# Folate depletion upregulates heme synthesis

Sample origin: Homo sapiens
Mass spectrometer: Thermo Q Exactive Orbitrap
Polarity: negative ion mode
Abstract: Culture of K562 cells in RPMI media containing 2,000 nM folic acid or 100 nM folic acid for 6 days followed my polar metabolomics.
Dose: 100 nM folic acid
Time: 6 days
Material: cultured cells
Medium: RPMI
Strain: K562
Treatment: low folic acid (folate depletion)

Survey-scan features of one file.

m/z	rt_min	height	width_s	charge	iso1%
237.040	3.52	3.1e5	16	1	4
259.064	3.52	1.1e5	20	-	-
203.020	3.54	7.6e5	22	1	7
185.057	3.54	7.1e5	30	-	-
399.057	3.54	6.0e5	17	1	17
110.025	3.54	4.9e5	13	-	-
271.046	3.54	4.5e5	16	1	19
351.057	3.54	3.9e5	15	-	-
300.072	3.54	3.0e5	27	1	19
308.041	3.54	1.9e5	13	-	-
170.009	3.54	1.9e5	22	-	-
259.034	3.54	1.8e5	13	-	-
251.060	3.54	1.6e5	24	-	-
458.094	3.54	1.3e5	15	-	-
234.002	3.54	1.2e5	10	-	-
380.080	3.54	1.1e5	8	-	-
343.078	3.54	1.1e5	18	-	-
276.044	3.54	1.0e5	19	-	-
142.998	3.54	9.9e4	17	-	-
255.089	3.54	9.6e4	22	-	-
182.010	3.54	9.4e4	9	-	-
213.015	3.54	7.6e4	13	-	-
307.112	3.54	7.6e4	13	-	-
260.077	3.54	7.4e4	19	-	-
325.056	3.56	1.5e5	16	-	-
407.099	3.56	1.2e5	13	-	-
205.035	3.57	7.6e5	17	-	-
285.073	3.57	7.4e5	18	1	13
212.056	3.57	6.9e5	30	-	-
274.056	3.57	6.4e5	30	1	15
408.095	3.57	5.2e5	11	1	10
199.025	3.57	4.8e5	17	-	-
198.041	3.57	3.6e5	28	-	-
242.030	3.57	2.4e5	22	-	-
350.088	3.57	2.3e5	16	1	35
98.025	3.57	2.0e5	45	-	-
320.062	3.57	1.4e5	25	-	-
175.044	3.57	1.4e5	24	-	-
236.020	3.57	1.3e5	14	-	-
279.051	3.57	1.2e5	24	-	-
319.031	3.57	9.2e4	11	-	-
315.083	3.57	9.0e4	19	-	-
380.110	3.57	8.3e4	22	-	-
291.072	3.57	8.2e4	22	-	-
229.046	3.57	7.7e4	19	-	-
334.078	3.59	6.7e5	16	1	16
385.041	3.59	5.2e5	4	-	-
157.123	3.61	4.4e5	80	-	-
321.046	3.61	2.4e5	25	-	-
150.056	3.61	1.8e5	13	-	-
208.025	3.61	1.5e5	41	-	-
191.082	3.61	1.4e5	19	-	-
231.014	3.61	1.1e5	26	-	-
347.062	3.61	1.1e5	25	-	-
343.031	3.61	1.1e5	16	-	-
345.046	3.63	5.6e5	18	1	16
299.088	3.63	3.6e5	28	-	-
392.083	3.63	3.0e5	13	1	7
287.088	3.63	1.5e5	20	-	-
344.062	3.63	1.4e5	25	-	-
305.051	3.65	6.4e5	18	1	12
209.056	3.65	4.9e5	19	-	-
355.031	3.65	4.2e5	15	1	16
367.052	3.65	4.0e5	20	1	13
313.067	3.65	3.2e5	22	1	16
249.025	3.65	3.1e5	12	-	-
241.046	3.65	2.6e5	19	1	15
177.022	3.65	2.4e5	15	-	-
84.009	3.65	2.2e5	19	-	-
335.026	3.65	2.1e5	16	-	-
203.056	3.65	2.0e5	19	-	-
189.040	3.65	1.9e5	15	-	-
361.041	3.65	1.7e5	14	1	22
341.051	3.65	1.7e5	16	-	-
226.047	3.65	1.5e5	14	-	-
333.046	3.65	1.4e5	50	-	-
240.013	3.65	1.1e5	13	-	-
150.020	3.65	1.0e5	19	-	-
116.959	3.65	8.6e4	13	-	-
323.041	3.65	7.4e4	20	-	-
195.030	3.68	2.7e5	19	-	-
253.083	3.68	2.1e5	15	-	-
203.002	3.68	1.4e5	13	-	-
127.040	3.68	1.3e5	17	-	-
301.056	3.68	1.2e5	18	-	-
85.029	3.68	1.1e5	60	-	-
270.025	3.68	7.5e4	22	-	-
184.062	3.72	3.4e5	19	-	-
166.051	3.72	2.1e5	22	-	-
289.020	3.72	1.7e5	15	-	-
155.035	3.72	1.5e5	28	-	-
154.051	3.72	1.4e5	37	-	-
169.098	3.72	8.8e4	41	-	-
393.007	3.75	5.3e5	14	1	18
284.041	3.75	4.7e5	24	-	-
76.970	3.75	4.0e5	203	-	-
204.051	3.75	3.8e5	30	-	-
184.941	3.75	3.6e5	9	-	-
171.139	3.75	3.3e5	78	-	-
385.041	3.75	2.6e5	5	-	-
153.019	3.75	2.1e5	19	-	-
188.016	3.75	1.7e5	19	-	-
211.036	3.75	1.7e5	22	-	-
172.958	3.75	1.6e5	9	-	-
282.081	3.75	1.5e5	15	-	-
185.036	3.75	1.2e5	22	-	-
443.046	3.75	1.2e5	6	-	-
331.078	3.75	1.0e5	23	-	-
211.072	3.75	1.0e5	9	-	-
239.067	3.75	1.0e5	19	-	-
373.078	3.75	1.0e5	16	-	-
237.051	3.75	8.3e4	6	-	-
353.051	3.75	7.8e4	22	-	-
299.052	3.75	7.5e4	19	-	-
289.101	3.79	4.3e5	31	1	18
185.076	3.79	3.6e5	13	-	-
221.049	3.79	2.8e5	26	-	-
371.026	3.79	2.3e5	14	1	19
98.001	3.79	1.6e5	28	-	-
185.030	3.79	1.4e5	13	-	-
297.025	3.79	1.1e5	10	-	-
333.092	3.79	1.0e5	14	-	-
93.034	3.79	8.9e4	35	-	-
223.024	3.79	8.1e4	8	-	-
125.035	3.83	7.3e5	26	-	-
215.067	3.83	5.0e5	17	-	-
137.036	3.83	3.9e5	17	-	-
125.996	3.83	3.5e5	15	-	-
96.993	3.83	3.2e5	22	-	-
124.004	3.83	1.7e5	11	-	-
141.991	3.83	1.6e5	17	-	-
314.015	3.83	1.4e5	38	-	-
193.062	3.83	1.3e5	26	-	-
129.092	3.83	1.1e5	65	-	-
168.082	3.83	9.0e4	37	-	-
80.998	3.83	8.7e4	13	-	-
264.160	3.83	8.0e4	6	-	-
279.072	3.83	7.3e4	9	-	-
125.991	3.86	2.8e5	22	-	-
184.944	3.86	2.4e5	9	-	-
184.980	3.86	1.7e5	17	-	-
278.034	3.86	1.6e5	22	-	-
428.045	3.86	1.3e5	17	1	29
246.062	3.86	1.2e5	38	-	-
178.014	3.86	1.1e5	28	-	-
399.068	3.86	1.1e5	24	-	-
112.051	3.86	9.1e4	37	-	-
307.067	3.90	2.5e5	41	1	19
184.992	3.90	1.8e5	6	-	-
83.014	3.90	1.1e5	24	-	-
130.014	3.90	9.2e4	9	-	-
346.041	3.90	7.7e4	32	-	-
289.056	3.93	2.9e5	37	1	12
152.035	3.93	2.6e5	22	-	-
124.004	3.93	2.2e5	11	-	-
210.002	3.93	2.0e5	26	-	-
328.039	3.93	1.9e5	4	-	-
145.033	3.93	1.8e5	24	-	-
129.030	3.93	1.3e5	22	-	-
259.057	3.93	1.3e5	15	-	-
257.077	3.93	1.2e5	29	-	-
265.056	3.93	9.9e4	26	-	-
742.542	3.93	9.7e4	17	-	-
848.606	3.93	9.1e4	26	-	-
342.096	3.93	8.7e4	6	-	-
367.031	3.93	8.6e4	22	-	-
285.025	3.93	8.4e4	16	-	-
215.049	3.93	7.8e4	19	-	-
822.581	3.93	7.5e4	15	-	-
236.105	3.93	7.3e4	52	-	-
421.110	3.95	1.5e5	41	-	-
188.020	3.97	3.6e5	24	-	-
287.004	3.97	1.1e5	16	-	-
139.051	3.97	1.0e5	39	-	-
182.018	3.97	8.8e4	15	-	-
349.060	3.97	8.5e4	20	-	-
818.559	3.97	7.6e4	13	-	-
196.998	3.97	7.4e4	39	-	-
429.066	3.99	1.5e5	31	1	8
100.040	4.01	7.8e5	28	-	-
99.009	4.01	7.0e5	22	-	-
287.052	4.01	4.1e5	16	-	-
282.025	4.01	3.0e5	19	-	-
314.052	4.01	2.5e5	23	1	15
402.068	4.01	1.4e5	22	-	-
205.160	4.01	1.3e5	47	-	-
127.008	4.01	1.1e5	9	-	-
139.999	4.01	1.1e5	19	-	-
468.099	4.01	9.6e4	11	-	-
201.023	4.01	9.5e4	26	-	-
263.067	4.01	8.4e4	18	-	-
348.057	4.02	5.0e5	32	-	-
376.089	4.02	1.2e5	35	-	-
463.081	4.02	1.0e5	17	-	-
115.003	4.04	3.1e5	22	-	-
133.051	4.04	3.0e5	26	-	-
473.068	4.04	1.4e5	9	-	-
136.004	4.04	9.8e4	22	-	-
197.009	4.04	8.7e4	22	-	-
276.044	4.04	8.4e4	19	-	-
